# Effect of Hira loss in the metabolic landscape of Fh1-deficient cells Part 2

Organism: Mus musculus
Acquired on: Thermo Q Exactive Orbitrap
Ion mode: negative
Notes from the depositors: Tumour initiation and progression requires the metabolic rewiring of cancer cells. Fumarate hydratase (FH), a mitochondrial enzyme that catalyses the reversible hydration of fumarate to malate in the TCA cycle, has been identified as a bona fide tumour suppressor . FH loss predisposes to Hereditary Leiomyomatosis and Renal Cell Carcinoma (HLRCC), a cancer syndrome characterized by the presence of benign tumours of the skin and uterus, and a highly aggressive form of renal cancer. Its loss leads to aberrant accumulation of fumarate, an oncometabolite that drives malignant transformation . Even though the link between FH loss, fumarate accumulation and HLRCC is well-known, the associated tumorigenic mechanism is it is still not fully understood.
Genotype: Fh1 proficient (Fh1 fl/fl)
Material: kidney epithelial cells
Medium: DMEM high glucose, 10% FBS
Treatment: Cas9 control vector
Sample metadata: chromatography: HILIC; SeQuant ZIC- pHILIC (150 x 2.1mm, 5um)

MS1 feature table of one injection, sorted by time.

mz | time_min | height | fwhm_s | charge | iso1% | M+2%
73.030 | 0.10 | 5.9e5 | 14 | - | - | -
102.064 | 0.23 | 4.8e5 | 29 | - | - | -
106.041 | 0.23 | 1.6e5 | 9 | - | - | -
85.030 | 0.27 | 6.4e5 | 22 | - | - | -
73.030 | 0.40 | 5.1e5 | 10 | - | - | -
98.025 | 0.46 | 5.2e5 | 29 | - | - | -
85.030 | 0.55 | 6.4e5 | 15 | - | - | -
98.025 | 0.65 | 5.3e5 | 6 | - | - | -
73.030 | 0.68 | 5.5e5 | 9 | - | - | -
102.064 | 0.72 | 4.1e5 | 8 | - | - | -
85.030 | 0.74 | 6.3e5 | 12 | - | - | -
73.030 | 0.78 | 5.4e5 | 12 | - | - | -
84.009 | 0.78 | 3.5e5 | 5 | - | - | -
102.064 | 0.80 | 4.6e5 | 6 | - | - | -
103.999 | 0.80 | 3.6e5 | 8 | - | - | -
98.025 | 0.85 | 5.7e5 | 15 | - | - | -
84.009 | 0.87 | 3.8e5 | 6 | - | - | -
87.009 | 0.89 | 3.6e5 | 10 | - | - | -
103.999 | 0.91 | 3.9e5 | 6 | - | - | -
85.030 | 0.95 | 6.6e5 | 13 | - | - | -
172.958 | 0.95 | 1.3e5 | 63 | - | - | -
73.030 | 0.98 | 5.5e5 | 39 | - | - | -
98.025 | 1.00 | 5.4e5 | 5 | - | - | -
103.999 | 1.02 | 3.6e5 | 11 | - | - | -
102.064 | 1.08 | 4.4e5 | 56 | - | - | -
840.578 | 1.15 | 1.3e5 | 13 | - | - | -
786.531 | 1.17 | 1.0e6 | 10 | 1 | 47 | -
797.535 | 1.17 | 1.0e6 | 9 | 1 | 46 | -
795.520 | 1.17 | 8.3e5 | 9 | 1 | 43 | -
819.519 | 1.17 | 8.1e5 | 8 | 1 | 39 | -
834.529 | 1.17 | 7.7e5 | 9 | - | - | -
833.520 | 1.17 | 7.7e5 | 9 | - | - | -
769.504 | 1.17 | 7.6e5 | 10 | 1 | 49 | -
861.551 | 1.17 | 7.5e5 | 10 | 1 | 49 | 30
836.545 | 1.17 | 7.2e5 | 10 | 1 | 41 | -
859.536 | 1.17 | 7.1e5 | 10 | 1 | 52 | -
812.547 | 1.17 | 6.9e5 | 9 | 1 | 46 | -
835.535 | 1.17 | 6.8e5 | 10 | - | - | -
465.305 | 1.17 | 6.6e5 | 9 | 1 | 32 | -
732.484 | 1.17 | 6.2e5 | 10 | 1 | 36 | 13
743.489 | 1.17 | 6.0e5 | 7 | 1 | 57 | -
810.531 | 1.17 | 5.7e5 | 10 | 1 | 50 | -
793.504 | 1.17 | 4.9e5 | 8 | 1 | 47 | -
821.534 | 1.17 | 4.3e5 | 9 | 1 | 54 | -
799.550 | 1.17 | 4.1e5 | 9 | 1 | 61 | 26
808.513 | 1.17 | 3.1e5 | 11 | 1 | 45 | -
489.278 | 1.17 | 3.0e5 | 9 | 1 | 47 | -
767.490 | 1.17 | 3.0e5 | 8 | 1 | 40 | -
807.504 | 1.17 | 2.9e5 | 9 | - | - | -
784.515 | 1.17 | 2.9e5 | 10 | 1 | 41 | -
791.488 | 1.17 | 2.7e5 | 8 | - | - | -
719.489 | 1.17 | 2.7e5 | 10 | - | - | -
817.504 | 1.17 | 2.6e5 | 10 | - | - | -
823.549 | 1.17 | 2.6e5 | 6 | 1 | 69 | -
717.473 | 1.17 | 2.3e5 | 10 | 1 | 54 | -
806.500 | 1.17 | 2.0e5 | 7 | - | - | -
843.518 | 1.17 | 1.9e5 | 10 | 1 | 51 | -
845.533 | 1.17 | 1.6e5 | 8 | - | - | -
881.520 | 1.17 | 1.5e5 | 9 | 1 | 60 | -
782.500 | 1.17 | 1.4e5 | 11 | - | - | -
832.513 | 1.17 | 1.2e5 | 8 | - | - | -
855.504 | 1.17 | 1.1e5 | 7 | - | - | -
166.051 | 1.17 | 1.1e5 | 11 | - | - | -
873.552 | 1.17 | 1.0e5 | 6 | - | - | -
865.505 | 1.17 | 8.2e4 | 5 | - | - | -
857.520 | 1.19 | 6.7e5 | 7 | 1 | 48 | -
535.284 | 1.19 | 6.3e5 | 10 | 1 | 34 | -
766.540 | 1.19 | 6.2e5 | 5 | 1 | 63 | -
724.530 | 1.19 | 5.4e5 | 19 | - | - | -
758.499 | 1.19 | 5.4e5 | 10 | 1 | 44 | -
720.498 | 1.19 | 3.9e5 | 17 | 1 | 46 | -
736.493 | 1.19 | 1.9e5 | 16 | - | - | -
339.327 | 1.19 | 1.6e5 | 17 | - | - | -
831.504 | 1.19 | 1.4e5 | 9 | - | - | -
741.473 | 1.19 | 1.3e5 | 10 | 1 | 49 | -
841.504 | 1.19 | 9.4e4 | 5 | - | - | -
273.128 | 1.21 | 8.0e5 | 12 | 2 | 30 | -
750.545 | 1.21 | 7.3e5 | 19 | 1 | 46 | -
894.589 | 1.21 | 4.2e5 | 17 | 1 | 65 | -
826.562 | 1.21 | 3.8e5 | 14 | 1 | 44 | -
365.343 | 1.21 | 3.8e5 | 11 | 1 | 30 | -
740.526 | 1.21 | 3.1e5 | 14 | 1 | 43 | -
768.555 | 1.21 | 2.1e5 | 15 | 1 | 48 | -
698.559 | 1.21 | 1.7e5 | 21 | 1 | 54 | -
878.592 | 1.21 | 1.6e5 | 16 | 1 | 44 | -
850.562 | 1.21 | 1.6e5 | 12 | - | - | -
536.506 | 1.21 | 1.5e5 | 10 | - | - | -
669.403 | 1.21 | 1.4e5 | 9 | - | - | -
421.227 | 1.21 | 1.4e5 | 12 | - | - | -
409.312 | 1.21 | 1.4e5 | 7 | - | - | -
856.571 | 1.21 | 1.0e5 | 9 | - | - | -
700.529 | 1.21 | 9.2e4 | 11 | - | - | -
696.499 | 1.21 | 8.6e4 | 12 | - | - | -
854.593 | 1.23 | 6.8e5 | 16 | 1 | 43 | -
840.541 | 1.23 | 5.5e5 | 16 | 1 | 51 | -
802.562 | 1.23 | 5.4e5 | 14 | 1 | 38 | -
738.509 | 1.23 | 4.7e5 | 16 | 1 | 37 | -
804.541 | 1.23 | 4.0e5 | 19 | 1 | 51 | -
742.541 | 1.23 | 3.5e5 | 20 | 1 | 49 | 28
534.490 | 1.23 | 3.1e5 | 14 | - | - | -
856.609 | 1.23 | 2.9e5 | 19 | 1 | 50 | -
653.407 | 1.23 | 2.8e5 | 10 | 1 | 45 | -
645.451 | 1.23 | 2.6e5 | 15 | 1 | 38 | -
716.525 | 1.23 | 2.0e5 | 20 | 1 | 53 | -
367.359 | 1.23 | 1.8e5 | 12 | - | - | -
688.494 | 1.23 | 1.8e5 | 19 | - | - | -
673.482 | 1.23 | 1.8e5 | 17 | 1 | 50 | -
830.555 | 1.23 | 1.7e5 | 12 | - | - | -
687.412 | 1.23 | 1.4e5 | 7 | - | - | -
898.619 | 1.23 | 1.2e5 | 10 | - | - | -
864.540 | 1.23 | 1.1e5 | 10 | - | - | -
698.514 | 1.23 | 1.1e5 | 21 | - | - | -
860.602 | 1.23 | 9.7e4 | 7 | - | - | -
90.955 | 1.23 | 9.0e4 | 10 | - | - | -
870.589 | 1.25 | 1.0e6 | 17 | 1 | 58 | -
722.515 | 1.25 | 1.0e6 | 17 | 1 | 43 | -
804.578 | 1.25 | 8.9e5 | 19 | 1 | 60 | -
806.593 | 1.25 | 7.7e5 | 21 | 1 | 52 | 14
866.557 | 1.25 | 7.0e5 | 15 | 1 | 51 | -
599.360 | 1.25 | 6.5e5 | 12 | 1 | 34 | -
828.578 | 1.25 | 6.5e5 | 19 | 1 | 51 | -
776.548 | 1.25 | 6.1e5 | 19 | 1 | 45 | -
806.556 | 1.25 | 6.0e5 | 19 | 1 | 51 | 17
872.604 | 1.25 | 5.8e5 | 19 | 1 | 48 | -
830.593 | 1.25 | 5.5e5 | 19 | 1 | 44 | -
852.577 | 1.25 | 4.3e5 | 15 | 1 | 56 | -
832.572 | 1.25 | 4.0e5 | 20 | 1 | 61 | -
714.510 | 1.25 | 3.9e5 | 17 | 1 | 50 | -
814.526 | 1.25 | 3.4e5 | 16 | 1 | 47 | -
892.573 | 1.25 | 3.1e5 | 12 | 1 | 59 | -
671.467 | 1.25 | 2.7e5 | 16 | 1 | 40 | -
896.604 | 1.25 | 2.6e5 | 15 | 1 | 38 | -
832.608 | 1.25 | 2.6e5 | 15 | 1 | 48 | -
339.200 | 1.25 | 2.2e5 | 15 | - | - | -
726.546 | 1.25 | 2.2e5 | 17 | 1 | 36 | -
355.286 | 1.25 | 1.8e5 | 15 | - | - | -
643.435 | 1.25 | 1.7e5 | 16 | - | - | -
880.608 | 1.25 | 1.6e5 | 16 | - | - | -
686.478 | 1.25 | 1.3e5 | 19 | - | - | -
88.064 | 1.25 | 1.1e5 | 9 | - | - | -
483.275 | 1.25 | 1.0e5 | 10 | - | - | -
838.525 | 1.25 | 1.0e5 | 15 | - | - | -
88.062 | 1.25 | 8.3e4 | 12 | - | - | -
251.202 | 1.25 | 8.2e4 | 6 | - | - | -
697.481 | 1.25 | 8.1e4 | 5 | - | - | -
311.169 | 1.27 | 1.0e6 | 11 | 1 | 21 | -
325.185 | 1.27 | 7.0e5 | 12 | 1 | 19 | -
778.525 | 1.27 | 4.6e5 | 16 | 1 | 39 | 29
279.164 | 1.27 | 4.5e5 | 10 | - | - | -
279.233 | 1.27 | 4.0e5 | 14 | - | - | -
311.100 | 1.27 | 3.6e5 | 12 | - | - | -
327.233 | 1.27 | 3.5e5 | 11 | - | - | -
788.511 | 1.27 | 3.2e5 | 15 | 1 | 47 | -
433.141 | 1.27 | 2.4e5 | 14 | - | - | -
353.201 | 1.27 | 1.9e5 | 11 | - | - | -
671.418 | 1.27 | 1.9e5 | 12 | - | - | -
307.265 | 1.27 | 1.8e5 | 12 | - | - | -
329.249 | 1.27 | 1.6e5 | 12 | - | - | -
465.289 | 1.27 | 1.5e5 | 17 | - | - | -
577.358 | 1.27 | 1.4e5 | 11 | - | - | -
313.079 | 1.27 | 1.3e5 | 16 | - | - | -
616.472 | 1.27 | 1.0e5 | 7 | - | - | -
617.420 | 1.27 | 9.3e4 | 9 | - | - | -
766.526 | 1.29 | 8.4e5 | 15 | - | - | -
761.547 | 1.29 | 5.8e5 | 19 | 1 | 43 | -
297.153 | 1.29 | 5.3e5 | 10 | - | - | -
328.231 | 1.29 | 3.0e5 | 12 | - | - | -
344.245 | 1.29 | 2.7e5 | 11 | - | - | -
269.249 | 1.29 | 2.6e5 | 12 | - | - | -
309.280 | 1.29 | 2.6e5 | 14 | - | - | -
303.233 | 1.29 | 2.1e5 | 12 | - | - | -
725.536 | 1.29 | 1.8e5 | 16 | - | - | -
354.248 | 1.29 | 1.7e5 | 15 | - | - | -
763.503 | 1.29 | 1.6e5 | 14 | - | - | -
449.137 | 1.29 | 1.3e5 | 15 | - | - | -
712.493 | 1.29 | 1.2e5 | 16 | - | - | -
313.105 | 1.29 | 1.2e5 | 7 | - | - | -
858.587 | 1.29 | 1.1e5 | 19 | - | - | -
337.312 | 1.29 | 9.9e4 | 7 | - | - | -
385.297 | 1.29 | 9.8e4 | 11 | - | - | -
269.132 | 1.31 | 7.6e5 | 10 | 1 | 24 | -
326.234 | 1.31 | 4.8e5 | 14 | - | - | -
342.229 | 1.31 | 3.8e5 | 12 | - | - | -
509.289 | 1.31 | 3.4e5 | 15 | 1 | 30 | -
305.249 | 1.31 | 2.9e5 | 14 | - | - | -
299.259 | 1.31 | 2.2e5 | 11 | - | - | -
225.186 | 1.31 | 2.1e5 | 11 | - | - | -
417.360 | 1.31 | 1.5e5 | 12 | - | - | -
699.497 | 1.31 | 1.5e5 | 17 | - | - | -
481.258 | 1.31 | 1.4e5 | 7 | - | - | -
291.197 | 1.31 | 1.2e5 | 14 | - | - | -
360.240 | 1.31 | 9.0e4 | 7 | - | - | -
277.145 | 1.33 | 7.2e5 | 9 | 1 | 20 | -
404.151 | 1.33 | 4.8e5 | 15 | 1 | 40 | -
389.328 | 1.33 | 4.6e5 | 16 | - | - | -
241.218 | 1.33 | 3.2e5 | 14 | - | - | -
312.076 | 1.33 | 2.4e5 | 9 | - | - | -
297.244 | 1.33 | 2.4e5 | 12 | - | - | -
209.085 | 1.33 | 1.8e5 | 6 | - | - | -
295.228 | 1.33 | 1.4e5 | 5 | - | - | -
303.146 | 1.33 | 1.2e5 | 26 | - | - | -
507.274 | 1.33 | 9.3e4 | 7 | - | - | -
309.171 | 1.35 | 1.0e6 | 9 | 1 | 21 | -
341.307 | 1.35 | 8.8e5 | 16 | 1 | 25 | -
258.153 | 1.35 | 4.0e5 | 9 | - | - | -
236.106 | 1.35 | 3.4e5 | 9 | - | - | -
315.254 | 1.35 | 2.9e5 | 9 | - | - | -
357.150 | 1.35 | 2.7e5 | 11 | - | - | -
415.344 | 1.35 | 2.6e5 | 16 | - | - | -
239.129 | 1.35 | 2.5e5 | 13 | - | - | -
735.531 | 1.35 | 2.4e5 | 16 | 1 | 60 | -
343.322 | 1.35 | 2.4e5 | 16 | - | - | -
271.228 | 1.35 | 2.3e5 | 14 | - | - | -
349.145 | 1.35 | 2.3e5 | 10 | - | - | -
269.213 | 1.35 | 1.9e5 | 10 | - | - | -
358.225 | 1.35 | 1.7e5 | 13 | - | - | -
223.029 | 1.35 | 1.4e5 | 22 | - | - | -
247.170 | 1.35 | 1.4e5 | 15 | - | - | -
231.175 | 1.35 | 1.2e5 | 5 | - | - | -
595.290 | 1.35 | 1.1e5 | 11 | - | - | -
200.174 | 1.35 | 1.1e5 | 7 | - | - | -
402.135 | 1.35 | 8.6e4 | 10 | - | - | -
343.171 | 1.37 | 7.8e5 | 18 | 1 | 30 | -
621.306 | 1.37 | 7.7e5 | 14 | 1 | 37 | 16
135.066 | 1.37 | 5.5e5 | 13 | - | - | -
239.060 | 1.37 | 5.3e5 | 16 | - | - | -
221.155 | 1.37 | 5.1e5 | 13 | - | - | -
365.140 | 1.37 | 4.1e5 | 11 | 1 | 25 | -
427.235 | 1.37 | 2.6e5 | 13 | - | - | -
524.300 | 1.37 | 2.3e5 | 14 | - | - | -
223.134 | 1.37 | 1.8e5 | 18 | - | - | -
329.234 | 1.37 | 1.7e5 | 11 | - | - | -
235.134 | 1.37 | 1.6e5 | 13 | - | - | -
291.161 | 1.37 | 1.6e5 | 11 | - | - | -
313.239 | 1.37 | 1.6e5 | 13 | - | - | -
295.134 | 1.37 | 1.5e5 | 6 | - | - | -
230.122 | 1.37 | 1.4e5 | 6 | - | - | -
267.233 | 1.37 | 1.3e5 | 14 | - | - | -
257.140 | 1.37 | 1.3e5 | 15 | - | - | -
313.275 | 1.37 | 1.2e5 | 16 | - | - | -
255.124 | 1.37 | 1.2e5 | 13 | - | - | -
197.155 | 1.37 | 1.1e5 | 14 | - | - | -
273.134 | 1.37 | 1.1e5 | 14 | - | - | -
239.067 | 1.37 | 1.1e5 | 6 | - | - | -
597.306 | 1.40 | 7.1e5 | 15 | 1 | 29 | -
269.140 | 1.40 | 6.9e5 | 9 | - | - | -
524.279 | 1.40 | 6.4e5 | 14 | 1 | 37 | -
599.322 | 1.40 | 5.6e5 | 14 | 1 | 28 | -
619.290 | 1.40 | 3.4e5 | 13 | 1 | 28 | -
522.284 | 1.40 | 3.4e5 | 15 | 1 | 35 | -
526.294 | 1.40 | 3.2e5 | 14 | 1 | 38 | -
211.134 | 1.40 | 2.5e5 | 16 | - | - | -
261.134 | 1.40 | 1.9e5 | 10 | - | - | -
98.814 | 1.40 | 1.7e5 | 14 | - | - | -
207.139 | 1.40 | 1.6e5 | 15 | - | - | -
359.281 | 1.40 | 1.4e5 | 10 | - | - | -
494.253 | 1.40 | 1.3e5 | 9 | - | - | -
437.287 | 1.40 | 1.3e5 | 10 | - | - | -
229.145 | 1.40 | 1.2e5 | 13 | - | - | -
351.218 | 1.40 | 1.2e5 | 5 | - | - | -
630.343 | 1.40 | 1.2e5 | 9 | - | - | -
390.332 | 1.40 | 1.2e5 | 14 | - | - | -
359.166 | 1.40 | 1.1e5 | 15 | - | - | -
467.279 | 1.40 | 1.1e5 | 14 | - | - | -
327.182 | 1.40 | 9.8e4 | 6 | - | - | -
425.219 | 1.40 | 9.8e4 | 6 | - | - | -
311.223 | 1.40 | 9.3e4 | 10 | - | - | -
500.279 | 1.42 | 8.7e5 | 13 | 1 | 28 | -
411.240 | 1.42 | 6.5e5 | 14 | 1 | 21 | -
429.080 | 1.42 | 5.2e5 | 14 | 1 | 33 | -
478.295 | 1.42 | 4.0e5 | 14 | 1 | 33 | -
480.310 | 1.42 | 3.9e5 | 14 | - | - | -
409.224 | 1.42 | 3.2e5 | 14 | - | - | -
209.155 | 1.42 | 3.2e5 | 9 | - | - | -
216.106 | 1.42 | 2.4e5 | 8 | - | - | -
464.315 | 1.42 | 2.2e5 | 15 | - | - | -
502.295 | 1.42 | 2.2e5 | 14 | - | - | -
373.143 | 1.42 | 1.9e5 | 14 | - | - | -
395.210 | 1.42 | 1.9e5 | 13 | - | - | -
213.150 | 1.42 | 1.7e5 | 11 | - | - | -
207.087 | 1.42 | 1.5e5 | 19 | - | - | -
325.166 | 1.42 | 1.4e5 | 13 | - | - | -
462.300 | 1.42 | 1.4e5 | 10 | - | - | -
374.140 | 1.42 | 1.4e5 | 14 | - | - | -
443.229 | 1.42 | 1.4e5 | 9 | - | - | -
195.139 | 1.42 | 1.3e5 | 9 | - | - | -
762.509 | 1.42 | 1.2e5 | 8 | - | - | -
215.129 | 1.42 | 1.0e5 | 16 | - | - | -
93.019 | 1.42 | 1.0e5 | 19 | - | - | -
407.221 | 1.42 | 8.7e4 | 8 | - | - | -
241.145 | 1.44 | 3.3e5 | 19 | - | - | -
498.290 | 1.44 | 3.1e5 | 10 | - | - | -
571.290 | 1.44 | 1.9e5 | 13 | - | - | -
569.274 | 1.44 | 1.8e5 | 10 | - | - | -
322.166 | 1.44 | 1.5e5 | 10 | - | - | -
604.327 | 1.44 | 1.5e5 | 13 | - | - | -
606.341 | 1.44 | 1.2e5 | 10 | - | - | -
580.327 | 1.44 | 9.8e4 | 10 | - | - | -
584.358 | 1.46 | 9.0e5 | 14 | 1 | 35 | -
554.311 | 1.46 | 6.8e5 | 11 | 1 | 29 | -
542.347 | 1.46 | 2.5e5 | 14 | - | - | -
409.237 | 1.46 | 2.3e5 | 11 | - | - | -
202.091 | 1.46 | 2.0e5 | 5 | - | - | -
498.263 | 1.46 | 1.8e5 | 14 | - | - | -
434.222 | 1.46 | 1.5e5 | 14 | - | - | -
173.118 | 1.46 | 1.4e5 | 11 | - | - | -
540.332 | 1.46 | 1.3e5 | 9 | - | - | -
300.088 | 1.46 | 1.0e5 | 8 | - | - | -
123.902 | 1.46 | 9.1e4 | 43 | - | - | -
436.284 | 1.48 | 4.3e5 | 13 | - | - | -
381.204 | 1.48 | 3.3e5 | 15 | - | - | -
167.038 | 1.48 | 2.4e5 | 9 | - | - | -
201.023 | 1.48 | 2.1e5 | 9 | - | - | -
166.040 | 1.48 | 2.1e5 | 8 | - | - | -
452.279 | 1.48 | 1.9e5 | 13 | - | - | -
448.307 | 1.48 | 1.8e5 | 10 | - | - | -
450.263 | 1.48 | 1.8e5 | 11 | - | - | -
438.300 | 1.48 | 1.6e5 | 9 | - | - | -
435.252 | 1.48 | 1.4e5 | 14 | - | - | -
369.192 | 1.48 | 1.4e5 | 9 | - | - | -
329.162 | 1.48 | 1.2e5 | 8 | - | - | -
375.159 | 1.48 | 1.2e5 | 13 | - | - | -
227.990 | 1.48 | 1.1e5 | 10 | - | - | -
474.235 | 1.48 | 1.1e5 | 13 | - | - | -
402.178 | 1.48 | 1.1e5 | 10 | - | - | -
342.135 | 1.48 | 1.1e5 | 6 | - | - | -
634.380 | 1.48 | 1.0e5 | 9 | - | - | -
149.009 | 1.48 | 1.0e5 | 9 | - | - | -
481.315 | 1.48 | 9.8e4 | 8 | - | - | -
221.118 | 1.50 | 7.5e5 | 8 | - | - | -
198.059 | 1.50 | 6.7e5 | 8 | - | - | -
242.176 | 1.50 | 3.8e5 | 5 | - | - | -
353.161 | 1.50 | 2.6e5 | 9 | - | - | -
528.294 | 1.50 | 1.9e5 | 9 | - | - | -
355.177 | 1.50 | 1.8e5 | 8 | - | - | -
248.990 | 1.50 | 1.7e5 | 6 | - | - | -
307.167 | 1.50 | 1.7e5 | 30 | - | - | -
227.129 | 1.50 | 1.7e5 | 18 | - | - | -
251.129 | 1.50 | 1.6e5 | 15 | - | - | -
200.075 | 1.50 | 1.6e5 | 5 | - | - | -
185.118 | 1.50 | 1.6e5 | 13 | - | - | -
153.092 | 1.50 | 1.3e5 | 11 | - | - | -
477.168 | 1.50 | 1.3e5 | 13 | - | - | -
193.087 | 1.50 | 1.3e5 | 8 | - | - | -
167.108 | 1.50 | 1.2e5 | 8 | - | - | -
223.098 | 1.50 | 9.8e4 | 5 | - | - | -
286.138 | 1.50 | 8.5e4 | 9 | - | - | -
351.034 | 1.52 | 2.8e5 | 5 | - | - | -
159.103 | 1.52 | 1.7e5 | 9 | - | - | -
211.098 | 1.52 | 1.6e5 | 9 | - | - | -
341.281 | 1.52 | 1.4e5 | 6 | - | - | -
568.362 | 1.52 | 1.4e5 | 13 | - | - | -
262.145 | 1.52 | 1.2e5 | 15 | - | - | -
225.113 | 1.52 | 1.0e5 | 8 | - | - | -
328.156 | 1.52 | 8.6e4 | 13 | - | - | -
171.103 | 1.54 | 8.6e5 | 6 | - | - | -
238.109 | 1.54 | 6.3e5 | 14 | - | - | -
229.156 | 1.54 | 4.1e5 | 4 | - | - | -
633.377 | 1.54 | 3.5e5 | 13 | - | - | -
227.093 | 1.54 | 2.7e5 | 10 | - | - | -
182.010 | 1.54 | 2.4e5 | 9 | - | - | -
243.124 | 1.54 | 1.9e5 | 6 | - | - | -
187.097 | 1.54 | 1.7e5 | 15 | - | - | -
201.113 | 1.54 | 1.6e5 | 11 | - | - | -
386.183 | 1.54 | 1.5e5 | 15 | - | - | -
213.114 | 1.54 | 1.5e5 | 6 | - | - | -
277.018 | 1.54 | 1.3e5 | 5 | - | - | -
239.093 | 1.54 | 1.3e5 | 9 | - | - | -
197.082 | 1.54 | 1.3e5 | 8 | - | - | -
191.129 | 1.54 | 1.2e5 | 8 | - | - | -
189.113 | 1.54 | 1.1e5 | 9 | - | - | -
209.082 | 1.54 | 9.9e4 | 10 | - | - | -
185.046 | 1.54 | 9.3e4 | 21 | - | - | -
85.030 | 1.56 | 7.3e5 | 40 | - | - | -
80.965 | 1.56 | 6.1e5 | 8 | - | - | -
192.067 | 1.56 | 4.9e5 | 5 | - | - | -
231.135 | 1.56 | 4.4e5 | 5 | - | - | -
172.098 | 1.56 | 4.4e5 | 4 | - | - | -
131.071 | 1.56 | 2.8e5 | 6 | - | - | -
378.242 | 1.56 | 2.7e5 | 5 | - | - | -
206.082 | 1.56 | 2.7e5 | 4 | - | - | -
199.098 | 1.56 | 2.6e5 | 15 | - | - | -
158.082 | 1.56 | 2.6e5 | 10 | - | - | -
226.108 | 1.56 | 2.4e5 | 8 | - | - | -
215.093 | 1.56 | 2.3e5 | 20 | - | - | -
289.094 | 1.56 | 2.3e5 | 5 | - | - | -
217.108 | 1.56 | 2.2e5 | 5 | - | - | -
155.071 | 1.56 | 2.1e5 | 15 | - | - | -
227.140 | 1.56 | 1.9e5 | 4 | - | - | -
241.120 | 1.56 | 1.8e5 | 5 | - | - | -
229.108 | 1.56 | 1.8e5 | 6 | - | - | -
257.103 | 1.56 | 1.7e5 | 9 | - | - | -
267.124 | 1.56 | 1.7e5 | 8 | - | - | -
241.108 | 1.56 | 1.6e5 | 10 | - | - | -
203.092 | 1.56 | 1.6e5 | 4 | - | - | -
245.103 | 1.56 | 1.6e5 | 10 | - | - | -
113.025 | 1.56 | 1.6e5 | 122 | - | - | -
111.009 | 1.56 | 1.6e5 | 15 | - | - | -
223.109 | 1.56 | 1.5e5 | 8 | - | - | -
344.183 | 1.56 | 1.5e5 | 4 | - | - | -
